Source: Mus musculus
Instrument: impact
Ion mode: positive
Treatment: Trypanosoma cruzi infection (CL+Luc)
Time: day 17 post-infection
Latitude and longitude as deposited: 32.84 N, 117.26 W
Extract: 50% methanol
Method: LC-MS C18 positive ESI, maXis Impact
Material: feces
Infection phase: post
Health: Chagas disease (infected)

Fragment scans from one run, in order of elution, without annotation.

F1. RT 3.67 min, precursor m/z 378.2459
ProductMz	RA [%]
70.070	18.4
72.087	16.6
86.101	79.3
120.085	100.0
121.089	10.5
166.089	17.4
172.118	16.2
176.112	10.0
185.168	53.5
187.148	24.1
217.139	15.9
229.158	60.6
263.139	8.9
265.159	10.4

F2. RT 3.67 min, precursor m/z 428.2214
ProductMz	RA [%]
70.070	18.1
86.101	82.6
110.075	100.0
111.080	16.8
120.084	59.8
159.117	26.1
181.102	26.4
209.095	21.9
217.137	77.9
218.142	13.7
232.078	22.6
236.132	20.4
245.133	67.2
273.127	16.3

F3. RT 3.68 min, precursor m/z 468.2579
ProductMz	RA [%]
86.102	43.5
110.075	26.1
120.084	32.0
129.106	20.4
136.078	21.9
143.123	18.3
147.049	51.8
177.059	100.0
204.105	34.4
227.107	21.1
234.116	43.2
292.202	21.1
322.213	24.3
358.200	17.8

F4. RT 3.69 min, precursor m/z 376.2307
ProductMz	RA [%]
70.071	31.2
86.101	31.4
110.076	13.9
120.085	100.0
146.065	12.1
183.152	9.6
188.074	20.0
217.137	25.6
229.158	71.3
230.161	8.4
233.167	9.4
263.141	62.6
264.143	9.8
303.143	22.9

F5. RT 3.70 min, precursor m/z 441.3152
ProductMz	RA [%]
70.070	18.3
86.101	33.2
120.085	14.3
147.047	29.4
183.153	25.5
185.169	25.5
204.105	19.3
206.121	13.6
211.147	13.8
225.094	24.8
229.157	100.0
230.163	12.6
267.105	12.7
285.116	13.7

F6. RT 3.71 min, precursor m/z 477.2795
ProductMz	RA [%]
86.101	8.1
116.075	28.7
120.085	38.0
126.026	8.5
144.106	3.8
147.119	6.9
175.116	7.6
187.147	100.0
188.150	10.5
193.126	9.2
215.142	31.1
263.142	32.0
264.146	6.3
354.230	21.2

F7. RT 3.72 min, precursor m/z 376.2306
ProductMz	RA [%]
70.070	44.6
86.102	21.8
110.077	4.2
120.085	55.9
121.088	4.6
166.090	8.2
172.121	5.8
183.152	10.9
211.149	4.1
217.138	13.5
229.158	39.3
263.142	100.0
264.145	11.0
303.143	6.2

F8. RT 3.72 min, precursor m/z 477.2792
ProductMz	RA [%]
86.101	12.6
116.075	30.3
120.085	45.4
142.127	5.8
147.120	8.6
175.115	6.0
187.148	100.0
188.151	11.7
193.126	6.4
203.124	6.1
215.142	31.8
216.145	7.2
263.142	34.4
354.229	13.6

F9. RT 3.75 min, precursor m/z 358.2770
ProductMz	RA [%]
84.085	4.4
86.101	100.0
87.104	3.4
105.073	3.3
110.074	9.1
120.084	5.5
130.068	3.4
130.093	3.0
131.054	3.2
132.105	7.9
147.119	5.4
199.184	31.7
227.180	5.6
245.190	14.1

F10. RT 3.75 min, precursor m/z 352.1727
ProductMz	RA [%]
120.085	7.3
123.119	5.2
130.069	16.4
131.077	4.3
132.085	27.9
142.068	5.2
143.076	5.1
144.084	32.3
146.064	12.3
159.095	100.0
160.082	5.6
160.097	7.3
170.064	17.7
335.140	5.5

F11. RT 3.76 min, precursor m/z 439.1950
ProductMz	RA [%]
86.101	36.7
136.081	32.3
137.064	84.5
169.137	35.3
183.153	44.1
201.060	50.0
211.148	31.5
229.158	76.8
265.088	28.5
323.095	37.8
380.115	27.3
422.161	100.0
423.167	29.0
439.189	33.3

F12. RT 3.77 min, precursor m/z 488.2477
ProductMz	RA [%]
86.102	9.3
108.048	8.8
120.085	11.8
122.065	10.6
126.060	9.2
138.059	20.6
148.045	3.8
159.096	6.0
166.054	100.0
167.057	8.8
170.122	7.3
295.168	10.4
341.174	4.6
488.241	27.0

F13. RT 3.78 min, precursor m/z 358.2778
ProductMz	RA [%]
86.102	100.0
87.105	10.2
96.048	6.2
105.074	10.0
109.105	6.3
120.085	11.7
130.067	7.8
130.091	18.8
132.106	6.3
133.105	8.1
151.117	6.0
199.184	37.4
227.180	5.7
245.189	12.2

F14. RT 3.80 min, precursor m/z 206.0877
ProductMz	RA [%]
91.060	1.5
118.070	4.0
128.054	33.4
129.055	2.9
132.048	12.7
146.064	100.0
147.067	6.9

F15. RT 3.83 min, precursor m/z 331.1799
ProductMz	RA [%]
86.102	9.3
110.077	5.2
143.090	4.9
146.120	5.7
159.122	4.9
241.201	6.7
251.181	7.1
259.155	86.6
259.212	6.0
260.161	7.5
269.192	8.8
273.170	7.6
287.200	5.5
331.175	100.0

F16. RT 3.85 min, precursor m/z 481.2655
ProductMz	RA [%]
85.034	27.8
120.085	17.0
126.026	40.6
144.106	12.3
149.136	19.3
167.146	10.6
173.132	10.5
231.163	26.1
269.178	14.7
302.145	13.4
355.259	11.1
356.246	85.8
357.248	17.9
481.259	100.0

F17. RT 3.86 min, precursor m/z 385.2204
ProductMz	RA [%]
72.086	4.3
107.054	23.0
110.074	3.1
120.084	4.9
126.096	5.6
138.097	3.4
149.063	7.7
180.106	100.0
181.109	7.4
220.136	53.3
221.140	5.8
237.163	32.6
238.165	4.4
383.212	3.5

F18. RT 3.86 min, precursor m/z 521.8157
ProductMz	RA [%]
72.088	20.1
86.102	56.8
120.085	88.8
143.122	32.8
159.096	23.7
170.086	29.2
171.117	26.0
173.133	19.8
185.098	30.8
199.183	28.2
218.106	100.0
331.193	20.3
407.328	22.3
428.264	19.2

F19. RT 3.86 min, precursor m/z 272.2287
ProductMz	RA [%]
70.071	5.2
81.076	10.7
93.077	4.4
95.091	7.4
135.122	4.4
170.063	3.7
205.165	3.9
222.187	12.8
254.215	100.0
255.218	9.2
256.220	3.7
272.225	33.3

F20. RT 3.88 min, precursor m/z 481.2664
ProductMz	RA [%]
85.033	37.8
86.101	22.2
110.076	19.3
120.084	23.2
126.026	58.5
144.105	20.4
156.080	15.8
167.147	19.0
173.133	16.0
231.162	37.5
269.179	18.1
302.146	21.4
356.246	100.0
357.250	25.4

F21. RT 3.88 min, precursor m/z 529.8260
ProductMz	RA [%]
86.102	87.1
110.076	25.8
120.086	40.8
147.117	22.7
155.085	63.2
159.095	21.6
199.184	100.0
200.142	21.4
205.100	20.9
227.180	71.7
229.158	28.1
302.151	49.4
502.233	35.6
527.202	30.0

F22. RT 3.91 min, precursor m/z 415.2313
ProductMz	RA [%]
72.086	12.6
107.053	31.4
137.063	78.8
138.067	6.6
149.064	12.1
179.074	12.4
220.136	100.0
221.140	15.5
237.163	54.5
238.166	7.0
250.146	83.2
251.150	14.5
267.173	46.6
415.226	8.5

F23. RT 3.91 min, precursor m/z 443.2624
ProductMz	RA [%]
86.101	2.2
100.080	1.6
107.053	15.8
130.127	25.2
131.130	2.3
136.080	2.1
149.064	3.6
206.121	100.0
207.124	15.6
277.194	10.2
278.177	23.9
279.180	4.0
295.204	41.7
296.208	7.5

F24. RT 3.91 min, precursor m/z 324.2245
ProductMz	RA [%]
86.101	28.3
91.059	28.3
105.074	50.8
109.069	21.1
119.090	14.1
131.089	37.8
132.106	23.0
133.106	100.0
147.121	44.4
149.101	30.9
151.079	15.9
151.114	15.2
175.115	28.0
193.125	18.5

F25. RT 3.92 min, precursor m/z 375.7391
ProductMz	RA [%]
70.071	3.4
84.085	3.1
86.101	5.9
119.091	3.3
120.085	29.2
121.088	3.7
129.107	6.6
135.121	5.5
137.063	3.3
245.139	3.0
263.142	9.8
303.180	100.0
304.183	19.2
305.183	3.6

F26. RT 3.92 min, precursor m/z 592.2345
ProductMz	RA [%]
126.026	20.1
208.067	8.1
209.136	100.0
210.139	16.8
227.147	15.1
315.215	10.7
333.224	73.8
334.228	20.1
351.234	49.0
352.237	13.0
458.236	20.7
476.247	61.1
477.251	21.2
494.257	10.3

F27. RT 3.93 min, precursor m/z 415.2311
ProductMz	RA [%]
72.086	18.0
86.101	7.3
107.054	31.4
137.063	78.3
138.067	6.9
149.064	9.2
179.074	16.1
220.136	100.0
221.140	13.6
237.163	41.1
238.167	7.6
250.146	77.0
251.152	11.4
267.173	43.3

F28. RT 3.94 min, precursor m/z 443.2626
ProductMz	RA [%]
86.101	6.9
107.054	11.5
130.126	23.7
137.063	15.1
149.063	8.2
206.120	100.0
207.125	16.0
250.146	36.3
251.150	5.8
267.173	31.2
277.193	7.1
278.177	20.4
295.203	34.8
296.210	8.4

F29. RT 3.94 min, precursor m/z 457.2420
ProductMz	RA [%]
86.102	19.1
107.054	24.1
126.094	31.4
143.121	14.5
144.106	28.4
183.152	24.2
199.185	12.7
206.120	100.0
207.124	15.6
211.149	11.3
229.159	35.1
291.174	16.6
292.158	16.7
309.184	45.6

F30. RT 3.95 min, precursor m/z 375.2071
ProductMz	RA [%]
70.071	4.1
93.076	4.7
107.054	5.7
109.106	4.8
120.085	12.0
131.090	3.7
133.105	5.1
135.120	14.6
147.121	4.2
170.064	3.8
195.141	5.9
303.180	100.0
304.185	12.9
317.190	5.6

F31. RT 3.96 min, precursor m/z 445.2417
ProductMz	RA [%]
72.086	6.8
122.040	1.1
137.064	71.4
138.067	6.9
151.080	1.1
179.074	13.1
180.077	1.7
206.120	1.7
249.163	2.0
250.147	100.0
251.150	17.7
252.153	1.5
267.173	69.8
268.177	12.1

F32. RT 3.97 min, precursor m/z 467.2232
ProductMz	RA [%]
84.085	1.0
86.101	1.6
110.075	12.5
111.078	1.4
120.086	1.8
137.064	1.0
156.081	22.8
157.083	1.5
187.148	3.1
244.100	1.3
406.127	1.0
450.296	1.0
452.195	2.7
467.217	100.0

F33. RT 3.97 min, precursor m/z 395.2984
ProductMz	RA [%]
86.102	28.9
120.085	61.3
151.079	20.4
175.079	22.9
215.109	19.7
225.167	20.5
243.177	25.2
253.159	18.5
265.087	19.9
271.172	36.6
342.246	53.3
359.271	55.5
360.258	23.4
377.283	100.0

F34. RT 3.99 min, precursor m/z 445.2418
ProductMz	RA [%]
72.086	6.7
122.040	1.2
137.064	73.8
138.067	7.2
151.079	1.5
179.074	13.9
180.077	1.8
249.163	1.9
250.147	100.0
251.150	15.5
252.153	1.7
267.173	63.2
268.177	10.9
445.236	6.4

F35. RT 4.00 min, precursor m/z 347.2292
ProductMz	RA [%]
131.090	46.1
145.105	67.6
147.121	43.2
157.105	60.3
159.121	100.0
161.136	55.4
171.120	35.4
203.110	49.0
217.126	31.6
253.198	33.9
273.170	93.2
311.204	49.8
329.214	67.7
345.192	67.3

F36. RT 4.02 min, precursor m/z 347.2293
ProductMz	RA [%]
107.091	7.0
133.106	7.5
145.105	12.2
147.121	8.2
157.105	10.7
159.121	15.9
171.121	6.3
173.137	6.1
228.052	7.6
273.170	100.0
274.174	14.7
311.204	8.4
329.215	10.1
345.190	85.7

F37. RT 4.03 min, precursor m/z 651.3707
ProductMz	RA [%]
229.159	42.1
264.126	77.4
282.136	57.5
311.177	50.4
339.174	39.7
341.187	73.6
359.199	100.0
369.185	44.6
377.208	40.6
387.194	75.5
405.206	36.9
452.257	38.7
482.263	39.6
500.282	39.5

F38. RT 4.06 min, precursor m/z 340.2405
ProductMz	RA [%]
85.072	6.8
95.089	5.5
103.079	26.0
105.076	3.8
107.053	12.2
111.087	3.9
121.105	4.4
130.069	40.7
131.074	100.0
132.079	7.1
133.102	4.0
145.106	5.9
164.075	9.4
176.075	6.0

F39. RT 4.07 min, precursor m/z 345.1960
ProductMz	RA [%]
215.130	1.7
273.171	100.0
274.174	11.7
275.176	1.4
345.191	79.9

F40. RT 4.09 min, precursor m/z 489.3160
ProductMz	RA [%]
86.102	36.3
116.075	25.8
120.085	55.3
121.088	6.1
175.122	3.6
199.185	3.1
229.158	21.9
230.161	3.5
233.168	100.0
234.171	18.2
261.163	44.5
262.167	8.5
263.142	4.9
487.352	5.5

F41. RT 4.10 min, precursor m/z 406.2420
ProductMz	RA [%]
86.101	32.2
100.081	20.8
112.116	38.2
120.085	6.2
126.133	15.5
141.143	5.8
152.111	5.4
166.091	5.4
169.137	64.7
197.131	5.6
213.163	100.0
214.167	12.7
241.159	6.9
279.175	7.8

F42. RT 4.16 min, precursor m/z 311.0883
ProductMz	RA [%]
92.054	21.7
108.049	37.3
110.064	2.9
127.054	3.5
141.057	3.5
154.065	9.9
155.072	9.2
156.015	44.5
156.081	100.0
157.084	6.4
173.062	8.0
218.026	9.0
230.083	4.2
245.107	12.6

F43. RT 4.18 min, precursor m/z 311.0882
ProductMz	RA [%]
92.054	24.4
108.049	37.5
127.054	3.7
141.058	4.8
154.065	10.8
155.073	8.8
156.015	38.8
156.081	100.0
157.083	5.2
173.062	7.4
218.027	7.4
230.083	4.0
245.106	10.9
311.084	17.7

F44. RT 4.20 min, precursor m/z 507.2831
ProductMz	RA [%]
85.034	13.6
119.090	12.5
126.026	46.6
137.100	14.0
144.106	18.8
175.152	16.2
185.136	16.2
203.147	25.5
221.157	45.1
222.160	9.5
381.278	16.4
382.261	100.0
383.263	26.4
435.260	9.2

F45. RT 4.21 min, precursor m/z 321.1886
ProductMz	RA [%]
83.090	18.6
108.086	62.8
126.095	24.2
136.080	67.7
148.080	14.9
150.096	100.0
151.097	6.9
166.090	7.8
168.106	68.1
169.109	7.6
178.090	35.0
194.085	10.5
196.099	27.3
261.164	5.6

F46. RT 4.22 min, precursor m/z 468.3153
ProductMz	RA [%]
110.075	50.2
111.079	3.4
120.085	4.5
139.056	3.8
156.081	100.0
157.084	8.1
180.107	5.4
187.150	3.3
343.170	3.4
344.175	9.5
345.183	27.9
346.187	4.2
422.305	5.5
466.297	10.2

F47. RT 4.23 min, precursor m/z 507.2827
ProductMz	RA [%]
85.033	14.5
119.089	7.5
126.026	38.0
137.100	8.1
144.106	11.8
175.152	13.9
185.136	14.1
203.147	10.4
221.156	33.0
381.275	13.4
382.262	70.5
383.264	18.6
435.256	9.6
507.275	100.0

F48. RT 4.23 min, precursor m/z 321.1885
ProductMz	RA [%]
108.086	73.4
120.084	13.9
121.106	13.1
126.095	27.9
134.064	15.7
136.080	100.0
145.104	12.2
148.080	39.2
150.095	82.6
166.090	20.8
168.104	58.8
178.089	49.2
194.085	22.4
196.101	29.7

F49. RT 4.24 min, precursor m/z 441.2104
ProductMz	RA [%]
117.037	3.7
124.043	2.1
137.065	1.5
145.032	30.2
146.036	2.4
147.047	1.5
149.063	4.3
177.058	100.0
178.062	10.6
248.132	3.0
250.148	1.5
265.158	8.7
266.160	2.0
267.173	1.7

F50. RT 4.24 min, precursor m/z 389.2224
ProductMz	RA [%]
109.107	5.2
119.091	3.9
120.084	4.0
123.121	4.5
133.107	4.0
135.083	3.7
145.105	3.8
147.122	4.7
242.028	3.6
260.039	4.7
317.197	83.3
318.197	11.6
331.210	7.2
389.217	100.0

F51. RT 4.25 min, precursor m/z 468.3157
ProductMz	RA [%]
86.098	7.9
95.065	8.2
110.075	69.7
120.087	7.5
125.101	6.4
156.081	100.0
159.095	7.9
180.102	11.4
187.147	11.0
188.152	7.8
344.176	8.4
345.185	11.3
422.302	18.1
466.291	14.0

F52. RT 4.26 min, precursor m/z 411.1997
ProductMz	RA [%]
117.039	4.9
119.054	3.5
145.032	36.5
146.036	5.3
147.048	46.1
148.050	3.8
149.062	5.2
177.058	100.0
178.061	10.9
218.121	3.1
235.147	7.6
236.151	1.2
248.133	1.7
265.158	7.1

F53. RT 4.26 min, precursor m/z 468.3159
ProductMz	RA [%]
86.102	11.7
110.076	44.9
120.083	6.6
131.090	7.5
156.080	100.0
157.082	7.6
180.105	8.5
187.147	8.0
344.174	10.4
345.182	19.2
422.303	16.0
423.303	8.8
466.246	7.1
466.291	15.8

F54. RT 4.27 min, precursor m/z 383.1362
ProductMz	RA [%]
133.104	4.5
147.120	7.3
159.120	3.8
175.115	7.3
177.058	4.3
193.129	5.5
214.153	6.7
228.052	4.6
241.139	4.5
244.041	5.7
259.147	4.4
273.164	11.3
301.157	100.0
302.160	13.0

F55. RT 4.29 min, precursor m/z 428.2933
ProductMz	RA [%]
103.078	16.0
107.088	7.6
120.085	9.9
130.068	13.2
131.074	100.0
132.079	10.5
133.105	8.4
149.132	11.8
173.136	8.0
180.101	10.5
193.127	7.4
272.179	7.5
361.222	13.7
384.271	13.2

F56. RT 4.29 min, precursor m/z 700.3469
ProductMz	RA [%]
180.106	5.0
301.157	10.0
303.174	4.4
408.161	4.4
450.172	63.1
451.178	55.8
452.180	16.1
573.239	11.7
574.245	9.3
575.254	29.3
576.262	25.2
577.268	9.5
698.323	38.9
700.339	100.0

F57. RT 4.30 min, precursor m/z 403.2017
ProductMz	RA [%]
120.086	6.3
121.108	2.6
127.117	3.3
137.100	3.2
161.064	2.7
177.131	3.0
245.048	3.4
273.170	7.4
331.175	87.9
332.179	13.0
333.179	4.5
345.192	11.2
348.285	2.6
403.196	100.0

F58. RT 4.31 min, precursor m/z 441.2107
ProductMz	RA [%]
117.038	3.7
145.032	29.7
146.035	3.1
149.064	3.7
177.059	100.0
178.062	10.6
248.132	2.3
265.158	10.5
266.161	1.5

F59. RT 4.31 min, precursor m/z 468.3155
ProductMz	RA [%]
95.065	3.1
110.076	54.4
111.079	2.5
120.085	2.8
156.081	100.0
157.083	10.6
159.097	5.8
180.105	5.6
272.178	3.2
277.219	2.8
422.303	18.1
423.307	5.9
466.294	3.6
468.309	91.0

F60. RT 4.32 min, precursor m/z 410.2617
ProductMz	RA [%]
85.033	47.0
123.049	82.0
144.106	13.3
145.033	22.0
147.048	22.5
149.064	22.1
163.080	17.2
177.058	50.3
221.157	25.1
249.151	66.3
250.153	12.0
267.160	8.2
351.183	20.5
410.257	100.0
